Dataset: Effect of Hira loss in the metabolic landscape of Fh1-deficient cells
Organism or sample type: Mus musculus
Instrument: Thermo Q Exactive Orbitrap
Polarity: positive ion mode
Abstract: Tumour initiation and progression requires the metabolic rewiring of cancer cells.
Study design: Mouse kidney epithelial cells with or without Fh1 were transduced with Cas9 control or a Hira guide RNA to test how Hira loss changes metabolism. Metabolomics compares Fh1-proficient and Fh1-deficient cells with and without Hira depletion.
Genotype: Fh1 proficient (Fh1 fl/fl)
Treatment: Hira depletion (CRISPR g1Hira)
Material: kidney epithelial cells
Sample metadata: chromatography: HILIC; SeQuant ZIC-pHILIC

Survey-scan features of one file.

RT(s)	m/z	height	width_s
85	496.304	5.5e5	9
85	368.315	5.5e5	9
85	429.248	5.4e5	10
85	413.323	5.3e5	16
85	430.280	5.3e5	9
85	446.274	5.2e5	6
85	103.570	5.2e5	9
85	780.457	5.0e5	8
85	404.221	4.5e5	5
85	382.316	3.3e5	7
85	822.597	2.9e5	13
85	756.586	2.8e5	14
86	772.619	1.8e6	17
86	323.185	1.5e6	12
86	277.179	1.0e6	9
86	540.330	9.4e5	10
86	406.352	7.3e5	15
86	380.337	6.3e5	13
86	379.248	5.6e5	9
86	651.398	5.0e5	9
86	335.164	4.1e5	8
86	352.305	3.8e5	8
86	422.383	3.8e5	9
86	205.143	3.7e5	22
86	721.585	3.3e5	13
86	237.127	3.2e5	10
87	235.154	1.3e6	8
87	584.356	1.3e6	12
87	518.258	1.3e6	12
87	255.159	1.0e6	7
87	272.185	9.4e5	7
87	376.190	8.7e5	15
87	676.546	7.2e5	13
87	568.339	6.2e5	6
87	399.247	6.2e5	8
87	235.190	6.0e5	6
87	546.355	5.9e5	8
87	252.180	5.8e5	5
87	608.386	5.7e5	7
87	570.355	5.1e5	8
87	474.290	5.0e5	7
87	443.272	4.8e5	7
87	118.065	4.8e5	20
87	818.521	4.6e5	7
87	462.415	4.4e5	15
87	343.132	4.0e5	17
87	729.590	3.9e5	9
87	344.172	3.8e5	14
87	517.262	3.3e5	5
87	822.633	3.0e5	12
88	163.075	2.8e6	9
88	648.379	1.9e6	8
88	692.405	1.4e6	8
88	155.047	1.2e6	6
88	518.317	8.8e5	10
88	508.376	8.6e5	8
88	689.559	8.3e5	14
88	81.392	8.0e5	17
88	243.183	7.9e5	12
88	288.253	7.7e5	10
88	564.359	7.6e5	8
88	482.324	6.5e5	8
88	510.356	6.4e5	8
88	140.011	6.1e5	7
88	550.386	5.8e5	8
88	377.233	4.7e5	7
88	249.185	4.6e5	10
88	325.158	4.4e5	20
88	480.308	4.4e5	7
88	324.216	4.1e5	13
88	190.144	3.7e5	17
88	500.321	3.6e5	7
88	78.174	3.5e5	10
88	775.601	3.2e5	16
90	560.327	2.8e6	7
90	358.222	2.6e6	12
90	604.353	2.5e6	8
90	239.128	2.4e6	9
90	329.153	2.3e6	17
90	251.185	2.0e6	7
90	224.185	1.5e6	7
90	520.333	1.3e6	7
90	544.339	7.3e5	8
90	427.389	6.9e5	9
90	98.984	6.4e5	14
90	466.329	6.3e5	6
90	480.344	6.2e5	8
90	228.196	5.0e5	15
90	438.297	5.0e5	5
90	225.148	4.7e5	9
90	193.101	3.8e5	16
90	273.184	3.7e5	13
90	526.292	3.4e5	8
91	494.324	2.6e6	7
91	192.138	2.4e6	8
91	516.301	2.3e6	7
91	432.280	1.7e6	6
91	476.306	1.3e6	7
91	399.357	1.2e6	8
91	158.154	7.2e5	8
91	204.105	6.9e5	6
91	315.137	4.1e5	9
91	211.133	3.5e5	6
91	400.341	3.5e5	7
91	149.060	3.4e5	12
91	227.164	3.2e5	7
92	388.253	2.4e6	6
92	472.275	1.7e6	7
92	163.133	1.6e6	13
92	482.360	1.6e6	8
92	468.308	1.3e6	6
92	226.180	9.9e5	5
92	244.190	9.8e5	5
92	153.091	9.3e5	7
92	362.326	7.3e5	9
92	191.128	6.1e5	8
92	171.102	6.1e5	9
92	213.112	4.3e5	13
92	411.358	3.7e5	5
92	398.326	3.5e5	6
92	230.139	3.3e5	8
93	318.300	2.6e6	15
93	179.128	2.4e6	5
93	272.258	2.3e6	7
93	245.186	2.1e6	6
93	428.248	1.3e6	5
93	240.232	1.1e6	5
93	230.248	1.0e6	6
93	117.091	6.5e5	9
93	145.133	5.9e5	5
93	196.154	5.6e5	5
93	290.268	4.1e5	17
93	197.117	3.7e5	8
93	285.180	3.3e5	9
93	135.101	3.0e5	13
93	211.096	2.5e5	7
94	165.113	2.4e6	6
94	384.222	1.2e6	6
94	210.170	1.2e6	6
94	348.310	8.7e5	12
94	183.101	8.6e5	6
94	231.124	5.6e5	10
94	167.107	5.6e5	10
94	155.106	5.5e5	5
94	288.144	5.1e5	15
94	158.117	4.8e5	7
94	226.107	4.6e5	16
94	260.149	4.3e5	7
94	346.187	4.3e5	8
94	336.180	3.4e5	12
94	290.160	3.4e5	8
94	272.149	3.4e5	7
94	155.070	3.1e5	7
94	185.117	3.0e5	9
94	261.159	3.0e5	12
94	224.128	3.0e5	9
94	288.289	2.6e5	10
95	190.053	2.2e6	3
95	145.032	2.1e6	3
95	228.123	2.0e6	5
95	422.184	1.9e6	5
95	505.220	1.8e6	5
95	203.139	1.6e6	5
95	203.048	1.5e6	3
95	192.069	1.4e6	3
95	438.178	1.3e6	8
95	380.173	1.2e6	5
95	188.128	1.1e6	6
95	233.149	1.0e6	3
95	410.183	1.0e6	3
95	394.189	8.9e5	8
95	396.168	8.8e5	10
95	260.185	8.8e5	3
95	260.160	8.2e5	5
95	244.118	6.4e5	9
95	172.097	6.3e5	25
95	246.133	6.2e5	12
95	146.117	6.2e5	6
95	336.147	6.2e5	3
95	180.102	5.4e5	12
95	198.112	4.7e5	6
95	276.144	4.7e5	3
95	170.081	4.5e5	8
95	217.107	4.3e5	18
95	199.112	4.3e5	7
95	156.102	4.2e5	3
95	186.112	4.1e5	6
95	156.138	4.1e5	7
95	225.123	3.5e5	6
95	216.123	3.2e5	6
95	240.123	3.0e5	12
95	227.139	2.8e5	28
97	184.090	1.4e6	5
97	345.184	1.1e6	23
97	144.065	1.0e6	7
97	225.134	9.3e5	7
97	578.273	8.7e5	16
97	158.081	7.4e5	23
97	167.086	7.0e5	3
97	330.156	6.7e5	18
